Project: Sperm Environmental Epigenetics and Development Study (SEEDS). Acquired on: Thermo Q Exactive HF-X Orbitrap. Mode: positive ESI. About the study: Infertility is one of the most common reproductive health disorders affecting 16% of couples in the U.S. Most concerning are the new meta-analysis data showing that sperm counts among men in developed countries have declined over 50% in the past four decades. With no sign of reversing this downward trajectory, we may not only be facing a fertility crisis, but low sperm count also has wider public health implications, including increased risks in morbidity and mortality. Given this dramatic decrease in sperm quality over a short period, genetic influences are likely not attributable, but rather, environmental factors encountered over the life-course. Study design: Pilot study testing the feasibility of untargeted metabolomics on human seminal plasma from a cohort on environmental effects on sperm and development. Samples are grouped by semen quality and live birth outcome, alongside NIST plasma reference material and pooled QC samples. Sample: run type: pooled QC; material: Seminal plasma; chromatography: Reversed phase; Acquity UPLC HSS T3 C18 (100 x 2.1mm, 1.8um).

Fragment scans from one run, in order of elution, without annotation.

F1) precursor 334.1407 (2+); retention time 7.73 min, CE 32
84.0442:31 84.0809:29 86.0965:100 102.0557:4 129.0660:14 132.1013:21 197.1287:43 198.1326:6 221.0892:5 266.0610:7 268.5954:9 284.0686:18 290.1168:6 294.0518:15 311.1386:10 312.0640:60 313.0645:6 325.1364:14 325.6321:8 334.1427:66 380.0922:7 407.1115:8 408.0987:5 425.1198:9 443.1605:5 518.1681:8 536.1851:12 604.6891:5

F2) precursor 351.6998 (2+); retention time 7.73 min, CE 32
72.0809:100 84.0443:65 84.0807:56 86.0964:16 102.0557:27 110.0717:38 118.0866:59 129.1026:17 130.0655:31 159.0911:55 184.1119:11 187.0860:12 268.1396:28 269.1236:36 270.1584:50 270.6581:16 279.1617:26 284.1552:18 286.1533:38 291.2319:17 333.5104:14 333.8431:12 336.9307:12 349.6578:12 399.2354:12 453.7584:12 567.2977:21 585.3111:20

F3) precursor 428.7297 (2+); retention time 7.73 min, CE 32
70.0649:10 72.0809:100 88.0391:12 96.0446:7 113.0714:33 114.0559:16 115.0861:7 141.0659:9 152.0708:15 187.1082:15 195.1129:14 212.1395:76 215.1031:7 239.1512:16 240.1341:31 251.1371:16 274.1871:27 287.1354:15 304.1592:8 398.6939:22 399.2036:9 403.2297:92 404.2312:14 518.2558:37 519.2559:7 617.3250:49 618.3235:9 726.3824:6

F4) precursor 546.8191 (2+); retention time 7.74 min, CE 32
84.0808:7 86.0965:37 110.0716:10 120.0813:38 129.1031:7 132.1022:22 141.0667:10 141.1017:7 159.0766:100 183.1125:7 187.0718:43 201.1236:84 202.1278:6 227.1383:11 229.1187:30 255.1361:9 267.1339:12 300.1566:7 302.0992:7 318.1664:40 387.1831:8 399.6927:16 415.1821:30 444.2866:6 537.8106:6 546.8158:24 616.2298:10 826.3730:11

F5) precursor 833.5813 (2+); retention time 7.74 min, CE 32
120.0809:56 129.1025:100 130.0506:46 136.0756:79 147.0752:33 161.0932:18 185.1651:15 189.0879:17 208.1089:15 209.0924:27 221.1029:14 226.1207:36 235.1459:17 243.1469:24 244.0931:19 245.0784:17 248.1151:16 249.0973:25 266.1225:22 389.2067:19 503.2615:26 649.2883:13 666.3270:46 667.3200:18 765.3810:28 766.3754:14 816.3818:15 1002.5456:27

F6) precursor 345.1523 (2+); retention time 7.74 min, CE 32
78.8969:27 84.0443:43 86.0966:80 102.0555:26 143.4512:28 247.2563:35 296.9556:31 306.1396:87 315.1432:100 322.1542:40 336.1487:53 345.1495:49

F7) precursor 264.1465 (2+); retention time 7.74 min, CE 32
76.0398:10 81.0699:16 86.0963:12 110.0717:37 141.0724:8 156.0776:22 171.5022:8 206.5938:10 213.1084:16 226.0733:7 227.4483:9 232.1405:31 234.1173:11 246.1420:22 255.1413:100 255.6439:22 264.1477:33

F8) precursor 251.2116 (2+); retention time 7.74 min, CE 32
58.0653:15 84.0806:18 98.0959:7 98.9841:15 112.1121:25 139.5204:6 151.1265:12 157.6333:8 169.2265:6 177.6545:6 179.1629:6 188.9684:28 193.0842:8 206.9795:36 214.1692:19 218.9799:24 236.9924:36 242.6991:100 243.2002:21 251.2125:41 334.3184:6 373.2831:19 444.3581:6

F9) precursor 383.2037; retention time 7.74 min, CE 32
110.0722:2 242.0580:2 383.2045:100

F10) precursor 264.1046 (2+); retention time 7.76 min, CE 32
55.1052:10 56.0229:9 81.0698:28 101.0016:8 110.0720:45 116.0700:13 156.0766:28 213.1083:14 232.1392:20 241.1426:17 246.1414:14 255.1420:100 255.6430:19 302.7823:14

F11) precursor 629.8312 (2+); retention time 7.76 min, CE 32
87.1004:8 101.0714:12 102.0548:12 110.0715:63 120.0810:100 121.0846:8 129.1025:54 136.0759:59 181.0615:11 185.1649:9 195.0855:12 208.1081:8 226.1196:8 233.1660:14 245.0768:10 249.0938:10 261.1601:9 266.1247:8 685.8448:9 694.3617:20 694.8622:16 743.8990:14 744.3921:18 800.4419:7 801.4062:10 801.7458:8 803.3730:8 916.4552:9

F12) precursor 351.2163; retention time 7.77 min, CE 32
84.0811:51 110.0724:100 202.8749:41 215.8559:33 218.8692:80 220.8844:48 302.7984:59 315.1964:35 336.9303:61
